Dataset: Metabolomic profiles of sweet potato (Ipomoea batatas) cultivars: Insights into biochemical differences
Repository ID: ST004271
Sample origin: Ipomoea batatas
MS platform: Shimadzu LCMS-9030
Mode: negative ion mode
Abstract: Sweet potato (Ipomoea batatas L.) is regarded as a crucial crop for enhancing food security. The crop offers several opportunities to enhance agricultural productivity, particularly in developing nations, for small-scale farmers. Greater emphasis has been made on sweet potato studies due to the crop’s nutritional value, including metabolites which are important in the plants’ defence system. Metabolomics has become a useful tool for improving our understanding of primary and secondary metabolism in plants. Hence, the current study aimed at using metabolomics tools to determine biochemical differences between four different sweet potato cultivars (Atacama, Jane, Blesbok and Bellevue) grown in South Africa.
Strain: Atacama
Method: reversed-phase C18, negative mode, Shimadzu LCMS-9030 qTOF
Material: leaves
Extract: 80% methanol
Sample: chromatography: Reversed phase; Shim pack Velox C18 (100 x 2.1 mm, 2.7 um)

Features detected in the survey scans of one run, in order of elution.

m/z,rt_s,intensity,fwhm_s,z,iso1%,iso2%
569.274,393,1.9e3,11,1,44,-
542.251,393,1.7e3,8,1,57,-
574.500,393,1.5e3,2,-,-,-
576.623,393,1.2e3,1,-,-,-
583.172,393,1.1e3,9,-,-,-
559.760,393,1.3e3,2,-,-,-
576.923,393,2.0e3,2,-,-,-
559.743,393,1.6e3,7,-,-,-
689.235,393,1.4e3,5,-,-,-
364.250,393,3.2e3,6,1,33,-
561.452,393,2.2e3,6,-,-,-
279.164,393,1.9e3,9,-,-,-
561.201,393,1.2e3,12,-,-,-
575.193,394,1.8e3,5,-,-,-
574.379,394,1.3e3,2,-,-,-
681.235,394,1.3e3,13,-,-,-
564.329,394,1.2e3,3,-,-,-
578.477,394,1.4e3,1,-,-,-
564.321,394,1.3e3,5,-,-,-
556.273,394,1.2e3,9,-,-,-
687.233,394,3.3e3,6,1,54,-
679.197,394,1.4e3,16,-,-,-
725.177,394,1.2e3,3,-,-,-
415.147,394,1.1e3,6,-,-,-
579.848,394,3.0e3,2,-,-,-
560.023,394,1.4e3,2,-,-,-
717.189,394,1.2e3,4,-,-,-
781.232,394,1.1e3,16,-,-,-
593.161,395,3.3e3,1,-,-,-
576.176,395,1.5e3,1,-,-,-
698.232,395,1.1e3,17,-,-,-
726.391,395,3.9e3,6,1,30,-
559.916,395,1.2e3,2,-,-,-
577.938,395,1.1e3,3,-,-,-
579.912,395,1.7e3,4,-,-,-
593.850,395,1.3e3,3,-,-,-
593.810,395,1.1e3,3,-,-,-
715.244,395,1.1e3,2,-,-,-
662.265,395,2.8e3,8,-,-,-
725.333,395,1.1e3,2,-,-,-
594.988,396,1.2e3,5,-,-,-
594.039,396,1.4e3,1,-,-,-
593.886,396,1.1e3,2,-,-,-
561.005,396,3.3e3,6,-,-,-
577.833,396,2.8e3,3,-,-,-
594.398,396,1.2e3,3,-,-,-
549.780,396,1.4e3,4,-,-,-
594.200,396,1.3e3,2,-,-,-
579.882,396,2.1e3,3,-,-,-
578.096,396,1.8e3,2,-,-,-
723.474,396,1.3e3,4,-,-,-
724.483,396,1.2e3,2,2,60,-
577.891,397,2.1e3,1,-,-,-
594.137,397,1.9e3,4,-,-,-
562.913,397,1.4e3,5,-,-,-
560.391,397,2.3e3,5,3,96,-
561.948,397,2.3e3,3,-,-,-
560.529,397,1.7e3,5,-,-,-
593.196,397,1.6e3,4,-,-,-
595.390,397,1.4e3,5,-,-,-
560.693,397,1.1e3,5,-,-,-
560.279,397,2.3e3,1,-,-,-
561.874,397,1.6e3,5,1,58,-
560.587,397,1.5e3,4,-,-,-
562.500,397,1.4e3,6,-,-,-
559.899,397,3.6e3,2,-,-,-
506.262,397,3.5e3,8,1,24,-
559.952,397,2.5e3,3,-,-,-
560.004,397,2.4e3,5,2,58,-
593.184,397,2.3e3,2,-,-,-
560.643,397,1.9e3,3,-,-,-
627.301,397,1.8e3,7,1,45,-
560.476,397,1.7e3,7,3,146,-
560.841,398,3.4e3,6,-,-,-
577.971,398,2.3e3,4,-,-,-
631.244,398,2.2e3,9,1,43,-
578.861,398,2.1e3,2,-,-,-
577.721,398,1.6e3,2,-,-,-
578.046,398,1.1e3,3,-,-,-
651.233,398,1.0e3,9,-,-,-
559.812,398,4.3e3,5,-,-,-
560.870,398,2.9e3,4,-,-,-
562.007,398,2.0e3,7,1,48,-
561.106,398,1.9e3,6,-,-,-
249.150,398,1.7e3,6,-,-,-
253.093,398,1.5e3,7,-,-,-
603.340,398,1.3e3,7,-,-,-
550.879,398,1.2e3,5,2,104,-
561.814,398,1.1e3,6,3,83,-
561.551,398,1.1e3,13,-,-,-
559.842,398,4.3e3,5,-,-,-
560.950,398,3.1e3,6,-,-,-
559.929,398,3.1e3,5,-,-,-
559.781,398,3.0e3,5,3,106,-
560.922,398,2.9e3,7,3,54,-
560.194,398,2.8e3,5,-,-,-
559.693,398,2.8e3,6,3,127,-
560.247,398,2.7e3,3,2,78,-
593.142,398,2.3e3,3,-,-,-
559.744,398,2.1e3,4,-,-,-
